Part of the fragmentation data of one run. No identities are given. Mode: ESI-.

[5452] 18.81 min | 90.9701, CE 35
{90.9702, 1.000}, {74.9896, 0.090}, {64.0181, 0.013}, {59.9661, 0.009}, {50.0025, 0.033}

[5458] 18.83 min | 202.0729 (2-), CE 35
{202.0728, 0.651}, {188.9572, 0.313}, {175.9747, 0.303}, {175.0620, 1.000}, {160.0509, 0.341}, {148.0511, 0.291}, {133.0399, 0.359}, {132.0558, 0.393}, {82.0398, 0.357}, {74.9927, 0.344}

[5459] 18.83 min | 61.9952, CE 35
{61.9953, 0.465}, {61.9872, 1.000}, {60.9920, 0.007}

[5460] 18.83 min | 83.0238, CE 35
{83.0239, 1.000}, {68.0004, 0.007}, {65.0133, 0.020}, {56.0004, 0.008}

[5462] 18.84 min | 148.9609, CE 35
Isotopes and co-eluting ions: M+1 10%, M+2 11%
{148.9610, 1.000}, {74.9926, 0.589}

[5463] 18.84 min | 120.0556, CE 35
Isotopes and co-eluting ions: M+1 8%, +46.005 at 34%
{120.0557, 1.000}, {105.0323, 0.019}, {94.9919, 0.061}, {93.0083, 0.018}, {79.0289, 0.052}, {65.9974, 0.013}, {65.0133, 0.033}, {61.9872, 0.012}

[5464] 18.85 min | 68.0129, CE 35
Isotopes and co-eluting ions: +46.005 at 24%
{68.0130, 1.000}, {65.9973, 0.029}, {50.0024, 0.371}

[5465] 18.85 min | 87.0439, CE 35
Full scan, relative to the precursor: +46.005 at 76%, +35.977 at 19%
{87.0439, 1.000}, {82.5899, 0.033}, {81.8222, 0.042}, {67.8955, 0.035}, {66.4739, 0.031}, {52.1981, 0.033}

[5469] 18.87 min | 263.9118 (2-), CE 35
{263.9130, 0.304}, {259.9271, 0.486}, {251.4225, 0.311}, {250.9221, 1.000}, {238.4330, 0.471}, {237.9326, 0.979}, {228.9272, 0.392}, {225.4422, 0.300}, {224.9424, 0.746}, {215.9374, 0.645}

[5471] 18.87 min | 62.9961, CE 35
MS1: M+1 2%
{62.9962, 1.000}, {60.9919, 0.007}

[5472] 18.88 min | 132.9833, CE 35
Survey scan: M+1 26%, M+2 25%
{132.9834, 1.000}, {106.0400, 0.010}, {93.0000, 0.012}, {91.0289, 0.012}, {74.9926, 0.086}, {65.0133, 0.013}

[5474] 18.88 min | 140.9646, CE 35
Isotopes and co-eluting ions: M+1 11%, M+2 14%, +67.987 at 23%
{74.9926, 1.000}, {63.9613, 0.036}

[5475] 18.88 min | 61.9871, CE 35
{61.9953, 0.474}, {61.9872, 1.000}, {60.9920, 0.007}

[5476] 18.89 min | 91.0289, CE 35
{91.0290, 1.000}, {74.9896, 0.545}, {65.0188, 0.035}, {59.9661, 0.066}, {50.0025, 0.225}

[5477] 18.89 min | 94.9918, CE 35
{94.9919, 0.322}, {76.9689, 1.000}

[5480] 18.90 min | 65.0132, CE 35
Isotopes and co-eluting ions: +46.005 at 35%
{65.0133, 1.000}, {64.0055, 0.027}

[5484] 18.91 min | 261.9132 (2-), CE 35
{271.4187, 0.277}, {270.9188, 0.634}, {261.9127, 0.679}, {258.4287, 0.403}, {257.9291, 1.000}, {248.9233, 0.287}, {244.9395, 0.346}, {235.9335, 0.487}, {224.9422, 0.293}, {74.9926, 0.218}

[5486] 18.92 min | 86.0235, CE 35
{86.0236, 1.000}, {83.1976, 0.054}, {75.3605, 0.059}, {74.8271, 0.054}, {67.5884, 0.065}, {66.4559, 0.054}, {61.4295, 0.068}, {59.0098, 0.060}, {52.0968, 0.061}, {50.3951, 0.047}

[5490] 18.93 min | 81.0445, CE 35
{81.0446, 1.000}, {78.9579, 0.008}, {65.0133, 0.171}, {64.0181, 0.042}

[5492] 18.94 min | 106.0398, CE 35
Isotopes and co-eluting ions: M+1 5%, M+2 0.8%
{106.0399, 1.000}, {79.0290, 0.009}, {65.0133, 0.144}, {64.0181, 0.110}

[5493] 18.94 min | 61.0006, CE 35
{60.9919, 1.000}

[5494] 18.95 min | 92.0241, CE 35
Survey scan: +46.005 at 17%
{92.0242, 0.596}, {65.0133, 1.000}, {50.0024, 0.067}

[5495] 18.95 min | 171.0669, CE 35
{154.9590, 0.220}, {154.9469, 0.085}, {146.0350, 0.098}, {132.9834, 1.000}, {132.0558, 0.115}, {119.0240, 0.045}, {91.0290, 0.064}, {90.9702, 0.121}, {74.9926, 0.498}, {65.0133, 0.058}

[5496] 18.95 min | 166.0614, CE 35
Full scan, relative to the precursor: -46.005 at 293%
{139.0505, 0.057}, {124.0506, 0.139}, {123.0554, 0.059}, {97.0395, 0.071}, {82.0399, 0.099}, {81.0446, 0.118}, {80.9640, 0.049}, {79.9562, 1.000}, {74.9926, 0.095}, {65.0133, 0.054}

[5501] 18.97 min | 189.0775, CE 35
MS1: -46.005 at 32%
{189.0776, 0.124}, {175.9673, 0.100}, {174.9406, 0.092}, {162.0665, 0.082}, {148.9610, 1.000}, {148.0508, 0.109}, {147.0667, 0.125}, {132.9834, 0.182}, {106.0400, 0.091}, {74.9926, 0.246}

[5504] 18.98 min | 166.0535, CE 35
{166.0538, 1.000}, {150.0082, 0.028}, {136.0520, 0.023}, {124.0508, 0.067}, {97.0397, 0.033}, {82.0398, 0.035}, {81.0447, 0.043}, {80.9639, 0.035}, {79.9562, 0.457}, {74.9927, 0.068}

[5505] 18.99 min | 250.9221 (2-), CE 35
{276.9424, 1.000}, {268.9648, 0.554}, {238.4326, 0.333}, {237.9326, 0.937}, {232.9522, 0.363}, {225.4429, 0.389}, {224.9423, 0.930}, {221.5071, 0.301}, {215.9371, 0.335}, {202.9473, 0.325}

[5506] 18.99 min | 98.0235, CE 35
{98.0236, 1.000}, {95.9661, 0.017}, {77.9685, 0.020}, {70.0286, 0.035}, {66.0086, 0.033}

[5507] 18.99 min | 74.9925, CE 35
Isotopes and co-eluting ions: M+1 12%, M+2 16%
{74.9926, 1.000}

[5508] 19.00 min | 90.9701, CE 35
{90.9702, 1.000}, {74.9896, 0.097}, {61.0073, 0.008}, {59.9660, 0.008}, {50.0024, 0.035}

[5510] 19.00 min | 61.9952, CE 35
{61.9953, 0.457}, {61.9872, 1.000}, {60.9920, 0.008}

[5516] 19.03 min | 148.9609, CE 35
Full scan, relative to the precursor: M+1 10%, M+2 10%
{148.9610, 1.000}, {106.0399, 0.021}, {74.9926, 0.581}

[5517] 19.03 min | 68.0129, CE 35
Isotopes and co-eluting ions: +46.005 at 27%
{68.0130, 1.000}, {65.9974, 0.032}, {50.0024, 0.400}

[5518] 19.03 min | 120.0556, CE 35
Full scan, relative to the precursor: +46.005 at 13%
{120.0557, 1.000}, {94.9920, 0.056}, {93.0083, 0.017}, {81.8797, 0.009}, {79.0290, 0.046}, {65.9973, 0.011}, {65.0133, 0.036}, {61.9872, 0.014}

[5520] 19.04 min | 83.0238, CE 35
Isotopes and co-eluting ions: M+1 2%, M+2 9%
{83.0239, 1.000}, {65.9975, 0.006}, {65.0134, 0.010}

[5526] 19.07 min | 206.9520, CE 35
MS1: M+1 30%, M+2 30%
{206.9521, 1.000}, {188.9411, 0.006}, {132.9834, 0.071}, {126.9038, 0.006}, {74.9926, 0.010}

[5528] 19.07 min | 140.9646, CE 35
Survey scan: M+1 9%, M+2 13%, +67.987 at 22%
{74.9927, 1.000}

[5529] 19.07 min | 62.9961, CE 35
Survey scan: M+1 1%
{62.9962, 1.000}, {60.9920, 0.008}

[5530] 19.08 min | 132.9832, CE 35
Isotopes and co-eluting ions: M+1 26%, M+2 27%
{132.9834, 1.000}, {106.0399, 0.011}, {93.0002, 0.012}, {91.0290, 0.015}, {74.9926, 0.083}, {65.0134, 0.009}

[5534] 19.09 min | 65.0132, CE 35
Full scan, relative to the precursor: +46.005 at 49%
{65.0133, 1.000}, {64.0055, 0.023}

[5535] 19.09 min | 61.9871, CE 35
{61.9952, 0.465}, {61.9872, 1.000}, {60.9920, 0.008}

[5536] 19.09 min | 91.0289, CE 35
{91.0290, 1.000}, {74.9896, 0.726}, {64.0181, 0.068}, {59.9661, 0.064}, {50.0024, 0.256}

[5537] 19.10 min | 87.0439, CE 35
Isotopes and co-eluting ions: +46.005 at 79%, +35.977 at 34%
{87.0440, 1.000}, {68.8397, 0.040}, {63.5159, 0.035}, {63.3650, 0.036}, {60.6882, 0.036}, {58.1595, 0.034}, {57.4060, 0.031}

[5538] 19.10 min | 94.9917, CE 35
{94.9918, 0.340}, {76.9688, 1.000}

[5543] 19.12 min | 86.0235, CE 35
{86.0235, 1.000}, {74.9571, 0.065}, {74.9446, 0.054}, {74.9008, 0.052}, {68.0131, 0.052}

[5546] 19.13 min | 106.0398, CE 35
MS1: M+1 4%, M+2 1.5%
{106.0399, 1.000}, {79.0290, 0.005}, {65.0133, 0.143}, {64.0181, 0.106}

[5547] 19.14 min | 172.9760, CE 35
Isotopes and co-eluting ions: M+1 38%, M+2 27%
{172.9762, 0.930}, {154.9590, 0.177}, {154.9467, 0.082}, {146.0352, 0.074}, {132.9834, 1.000}, {132.0558, 0.085}, {91.0291, 0.048}, {90.9702, 0.123}, {74.9926, 0.510}, {65.0134, 0.055}

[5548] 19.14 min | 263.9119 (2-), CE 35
{263.9123, 0.382}, {259.9263, 0.421}, {251.4228, 0.257}, {250.9227, 0.566}, {237.9326, 1.000}, {225.4432, 0.294}, {224.9425, 0.948}, {219.1701, 0.355}, {215.9371, 0.722}, {202.9476, 0.252}

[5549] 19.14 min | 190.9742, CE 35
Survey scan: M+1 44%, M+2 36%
{190.9744, 1.000}, {164.9388, 0.045}, {150.9586, 0.012}, {132.9834, 0.014}, {90.9703, 0.017}, {74.9926, 0.006}

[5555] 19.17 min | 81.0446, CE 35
{81.0446, 1.000}, {73.9111, 0.008}, {65.0133, 0.188}, {64.0181, 0.045}, {60.8945, 0.009}, {54.0501, 0.009}

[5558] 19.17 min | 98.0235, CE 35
{98.0236, 1.000}, {79.8938, 0.021}, {70.0285, 0.027}, {66.0086, 0.043}, {51.9006, 0.018}

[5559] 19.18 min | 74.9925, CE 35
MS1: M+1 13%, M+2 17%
{74.9926, 1.000}

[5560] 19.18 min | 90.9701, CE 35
{90.9702, 1.000}, {74.9896, 0.100}, {65.0133, 0.007}, {64.0181, 0.016}, {59.9662, 0.008}, {50.0025, 0.043}

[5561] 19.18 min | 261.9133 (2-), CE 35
{270.9182, 0.624}, {261.9134, 1.000}, {258.4301, 0.351}, {257.9290, 0.911}, {248.9235, 0.188}, {244.9389, 0.302}, {235.9332, 0.439}, {224.9427, 0.213}, {222.0927, 0.190}, {74.9926, 0.216}

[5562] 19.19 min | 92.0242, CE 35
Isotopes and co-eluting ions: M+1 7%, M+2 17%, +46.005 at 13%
{92.0242, 0.616}, {65.0133, 1.000}, {50.0024, 0.076}

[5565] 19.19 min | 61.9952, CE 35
{61.9952, 0.477}, {61.9872, 1.000}, {60.9919, 0.007}

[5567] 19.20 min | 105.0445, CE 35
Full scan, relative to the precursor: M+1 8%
{105.0447, 1.000}, {78.0945, 0.012}, {78.0337, 0.026}, {76.9902, 0.014}, {65.0133, 0.043}, {64.0181, 0.284}

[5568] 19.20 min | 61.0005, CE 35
{60.9919, 1.000}

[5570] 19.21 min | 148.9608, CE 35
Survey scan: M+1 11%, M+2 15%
{148.9610, 1.000}, {106.0399, 0.025}, {74.9926, 0.583}

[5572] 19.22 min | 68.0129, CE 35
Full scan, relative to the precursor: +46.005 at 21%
{68.0130, 1.000}, {65.9974, 0.033}, {50.0024, 0.347}

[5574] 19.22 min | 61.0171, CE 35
{60.9919, 1.000}

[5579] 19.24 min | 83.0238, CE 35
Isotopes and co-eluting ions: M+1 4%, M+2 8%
{83.0239, 1.000}, {65.9974, 0.008}, {65.0134, 0.014}

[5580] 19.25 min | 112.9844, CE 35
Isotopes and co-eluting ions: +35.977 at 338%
{112.9846, 0.042}, {71.0239, 0.044}, {68.9946, 1.000}

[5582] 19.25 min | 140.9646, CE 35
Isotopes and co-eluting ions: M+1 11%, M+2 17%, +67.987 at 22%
{74.9926, 1.000}, {63.9613, 0.038}

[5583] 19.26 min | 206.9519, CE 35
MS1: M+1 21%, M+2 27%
{206.9520, 1.000}, {188.9412, 0.005}, {132.9834, 0.075}, {74.9926, 0.010}

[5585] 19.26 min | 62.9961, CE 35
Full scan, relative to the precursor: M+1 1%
{62.9962, 1.000}

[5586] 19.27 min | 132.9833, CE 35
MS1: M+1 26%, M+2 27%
{132.9834, 1.000}, {106.0399, 0.009}, {93.0001, 0.015}, {91.0289, 0.015}, {74.9926, 0.092}, {65.0134, 0.015}

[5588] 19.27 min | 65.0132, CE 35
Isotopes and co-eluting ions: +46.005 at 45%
{65.0133, 1.000}, {64.9690, 0.006}, {64.0055, 0.022}

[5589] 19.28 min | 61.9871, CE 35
{61.9953, 0.475}, {61.9872, 1.000}, {60.9919, 0.008}

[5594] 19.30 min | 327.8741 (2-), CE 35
{314.8855, 0.384}, {292.8904, 0.909}, {292.3925, 0.465}, {279.9008, 1.000}, {279.4019, 0.610}, {275.9141, 0.915}, {275.4175, 0.345}, {253.9202, 0.446}, {221.2492, 0.333}, {212.0747, 0.463}

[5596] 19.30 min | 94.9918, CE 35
{94.9918, 0.348}, {76.9689, 1.000}

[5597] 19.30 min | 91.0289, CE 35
{91.0290, 1.000}, {74.9896, 0.359}, {64.0181, 0.060}, {59.9662, 0.031}, {50.0025, 0.182}

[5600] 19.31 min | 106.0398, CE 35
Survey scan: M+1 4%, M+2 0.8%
{106.0399, 1.000}, {79.0290, 0.008}, {65.0133, 0.139}, {64.0181, 0.099}

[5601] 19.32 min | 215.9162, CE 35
{202.9471, 0.212}, {189.0778, 0.342}, {149.9617, 0.385}, {148.1124, 0.202}, {144.0083, 1.000}, {82.0399, 0.183}, {74.9925, 0.445}, {68.9692, 0.172}, {66.9648, 0.244}, {66.0379, 0.136}

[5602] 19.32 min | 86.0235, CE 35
{86.0236, 1.000}, {74.7937, 0.050}, {71.6397, 0.046}, {71.6165, 0.045}, {68.7101, 0.043}, {68.6793, 0.045}, {57.6580, 0.050}, {57.1533, 0.042}

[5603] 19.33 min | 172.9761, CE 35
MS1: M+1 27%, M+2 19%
{172.9761, 0.887}, {154.9589, 0.187}, {154.9470, 0.067}, {146.0349, 0.068}, {132.9834, 1.000}, {132.0559, 0.090}, {91.0290, 0.039}, {90.9702, 0.121}, {74.9926, 0.490}, {65.0133, 0.053}

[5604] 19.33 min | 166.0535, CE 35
{166.0537, 1.000}, {139.0502, 0.038}, {125.0346, 0.034}, {124.0508, 0.085}, {97.0397, 0.071}, {82.0399, 0.044}, {81.0447, 0.036}, {80.9641, 0.036}, {79.9562, 0.467}, {74.9927, 0.054}

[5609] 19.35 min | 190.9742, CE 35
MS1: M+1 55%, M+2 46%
{190.9743, 1.000}, {164.9386, 0.047}, {150.9586, 0.013}, {132.9833, 0.019}, {108.0556, 0.006}, {90.9702, 0.017}, {74.9926, 0.007}

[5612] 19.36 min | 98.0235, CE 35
{98.0237, 1.000}, {80.0242, 0.026}, {70.0288, 0.041}, {66.0086, 0.038}

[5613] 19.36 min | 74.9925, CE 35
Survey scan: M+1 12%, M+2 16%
{74.9927, 1.000}

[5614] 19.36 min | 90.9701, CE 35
{90.9702, 1.000}, {74.9897, 0.082}, {64.0181, 0.009}, {63.9546, 0.008}, {55.0147, 0.007}, {50.0025, 0.044}

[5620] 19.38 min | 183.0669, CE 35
{183.0673, 0.917}, {157.0511, 0.254}, {156.0561, 1.000}, {143.0480, 0.626}, {142.0403, 0.152}, {141.0008, 0.264}, {89.0136, 0.164}, {76.9902, 0.576}, {74.9927, 0.372}, {65.0134, 0.180}

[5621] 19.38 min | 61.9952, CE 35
{61.9953, 0.481}, {61.9872, 1.000}, {60.9920, 0.007}

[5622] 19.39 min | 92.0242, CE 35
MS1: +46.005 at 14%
{92.0243, 0.660}, {65.0134, 1.000}, {50.0024, 0.065}

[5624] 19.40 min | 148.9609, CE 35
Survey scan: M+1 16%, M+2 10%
{148.9610, 1.000}, {106.0399, 0.027}, {74.9926, 0.589}

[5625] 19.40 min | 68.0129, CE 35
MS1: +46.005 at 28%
{68.0130, 1.000}, {65.9974, 0.038}, {50.0024, 0.347}

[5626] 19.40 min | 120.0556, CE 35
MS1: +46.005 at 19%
{120.0557, 1.000}, {105.0321, 0.021}, {94.9918, 0.063}, {93.0082, 0.020}, {79.0289, 0.033}, {67.0568, 0.008}, {65.9973, 0.013}, {65.0133, 0.036}, {61.9872, 0.012}

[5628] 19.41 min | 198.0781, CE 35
{198.0781, 0.419}, {172.9760, 0.992}, {171.0670, 1.000}, {157.0515, 0.257}, {156.0561, 0.359}, {132.9833, 0.789}, {130.0401, 0.243}, {93.0334, 0.266}, {74.9925, 0.507}, {65.0134, 0.419}

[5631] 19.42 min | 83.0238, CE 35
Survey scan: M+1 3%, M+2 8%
{83.0239, 1.000}, {68.0004, 0.006}, {65.9974, 0.005}, {65.0134, 0.017}

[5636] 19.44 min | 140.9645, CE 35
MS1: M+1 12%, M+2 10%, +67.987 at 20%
{74.9926, 1.000}, {63.9612, 0.049}

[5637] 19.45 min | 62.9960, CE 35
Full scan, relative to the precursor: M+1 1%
{62.9962, 1.000}

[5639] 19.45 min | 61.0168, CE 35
{60.9919, 1.000}

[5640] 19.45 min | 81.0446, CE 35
{81.0446, 1.000}, {78.9579, 0.008}, {65.0133, 0.189}, {64.0181, 0.041}, {63.9612, 0.008}, {58.9585, 0.009}, {51.0586, 0.009}

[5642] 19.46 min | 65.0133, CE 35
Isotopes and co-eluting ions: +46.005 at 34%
{65.0133, 1.000}, {64.0055, 0.027}

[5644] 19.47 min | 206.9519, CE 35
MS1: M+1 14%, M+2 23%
{206.9520, 1.000}, {132.9834, 0.069}, {74.9926, 0.008}

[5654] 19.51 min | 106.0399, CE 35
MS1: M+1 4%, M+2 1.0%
{106.0399, 1.000}, {82.9874, 0.005}, {79.0289, 0.006}, {65.0133, 0.144}, {64.0181, 0.110}

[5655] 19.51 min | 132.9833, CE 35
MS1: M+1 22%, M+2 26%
{132.9834, 1.000}, {106.0399, 0.015}, {93.0001, 0.012}, {91.0290, 0.012}, {74.9926, 0.093}, {65.0134, 0.010}, {64.0181, 0.006}

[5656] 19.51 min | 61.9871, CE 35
{61.9953, 0.485}, {61.9872, 1.000}, {60.9920, 0.009}

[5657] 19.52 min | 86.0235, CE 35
{86.0236, 1.000}, {82.0116, 0.049}, {71.8184, 0.052}, {70.1294, 0.048}, {60.6246, 0.048}, {51.1341, 0.046}

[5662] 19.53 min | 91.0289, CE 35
{91.0290, 1.000}, {74.9896, 0.716}, {71.9023, 0.052}, {69.0465, 0.040}, {68.9843, 0.041}, {66.0906, 0.035}, {64.0180, 0.061}, {59.9661, 0.041}, {50.0024, 0.190}

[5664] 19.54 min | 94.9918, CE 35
{94.9919, 0.361}, {76.9689, 1.000}

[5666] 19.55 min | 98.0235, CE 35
{98.0236, 1.000}, {78.9094, 0.019}, {70.0287, 0.019}, {66.0086, 0.027}, {63.9194, 0.015}

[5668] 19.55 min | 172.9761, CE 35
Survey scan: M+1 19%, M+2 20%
{172.9762, 0.865}, {154.9590, 0.215}, {146.0352, 0.111}, {132.9834, 1.000}, {132.0557, 0.164}, {131.0816, 0.443}, {91.0290, 0.094}, {90.9702, 0.157}, {74.9926, 0.518}, {65.0133, 0.084}

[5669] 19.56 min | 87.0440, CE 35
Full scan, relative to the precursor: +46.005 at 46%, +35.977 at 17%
{87.0440, 1.000}, {85.0685, 0.034}, {81.9820, 0.033}

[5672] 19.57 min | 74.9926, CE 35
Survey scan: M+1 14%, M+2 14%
{74.9926, 1.000}

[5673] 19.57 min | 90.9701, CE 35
{90.9702, 1.000}, {74.9896, 0.091}, {57.0368, 0.006}, {50.0024, 0.037}

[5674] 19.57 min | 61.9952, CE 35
{61.9953, 0.497}, {61.9872, 1.000}, {60.9920, 0.008}

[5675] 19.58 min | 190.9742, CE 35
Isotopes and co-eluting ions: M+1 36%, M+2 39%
{190.9743, 1.000}, {164.9387, 0.040}, {150.9584, 0.011}, {132.9835, 0.018}, {90.9702, 0.016}, {74.9926, 0.006}

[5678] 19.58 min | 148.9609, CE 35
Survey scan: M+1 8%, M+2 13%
{148.9610, 1.000}, {74.9926, 0.565}

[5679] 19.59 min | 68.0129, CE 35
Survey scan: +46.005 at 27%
{68.0130, 1.000}, {65.9974, 0.032}, {50.0024, 0.361}

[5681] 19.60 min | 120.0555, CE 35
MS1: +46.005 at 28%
{120.0556, 1.000}, {105.0321, 0.022}, {95.9475, 0.009}, {94.9919, 0.059}, {93.0446, 0.015}, {93.0083, 0.022}, {79.0289, 0.034}, {65.9973, 0.009}, {65.0133, 0.039}, {54.9287, 0.009}

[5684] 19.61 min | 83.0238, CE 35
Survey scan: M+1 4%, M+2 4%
{83.0239, 1.000}, {65.0133, 0.020}

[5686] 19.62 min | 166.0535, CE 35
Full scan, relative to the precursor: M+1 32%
{166.0537, 1.000}, {124.0506, 0.110}, {123.0667, 0.023}, {109.0396, 0.029}, {97.0395, 0.074}, {82.0397, 0.042}, {81.0446, 0.044}, {80.9640, 0.035}, {79.9561, 0.469}, {74.9927, 0.052}

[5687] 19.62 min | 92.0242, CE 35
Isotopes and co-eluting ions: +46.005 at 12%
{92.0242, 0.627}, {65.0133, 1.000}, {50.0024, 0.064}

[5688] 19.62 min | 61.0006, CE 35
{60.9919, 1.000}

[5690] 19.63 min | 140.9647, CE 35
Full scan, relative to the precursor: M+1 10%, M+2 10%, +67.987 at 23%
{74.9926, 1.000}, {63.9613, 0.040}

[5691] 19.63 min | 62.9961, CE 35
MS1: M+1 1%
{62.9962, 1.000}, {60.9919, 0.006}

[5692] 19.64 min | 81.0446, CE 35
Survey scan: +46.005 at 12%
{81.0446, 1.000}, {74.9456, 0.008}, {74.9369, 0.008}, {65.0133, 0.172}, {64.0181, 0.046}, {63.9613, 0.009}

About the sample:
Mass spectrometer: Q Exactive
Study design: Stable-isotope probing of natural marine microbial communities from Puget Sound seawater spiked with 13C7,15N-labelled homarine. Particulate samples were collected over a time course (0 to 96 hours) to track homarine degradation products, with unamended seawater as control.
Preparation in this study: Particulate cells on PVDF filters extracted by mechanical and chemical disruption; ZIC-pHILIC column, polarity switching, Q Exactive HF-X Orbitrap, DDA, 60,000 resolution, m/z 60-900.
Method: HILIC negative mode DDA
Material: standard mix of compounds in water
Run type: standard
Sample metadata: sample source: Standards
Title: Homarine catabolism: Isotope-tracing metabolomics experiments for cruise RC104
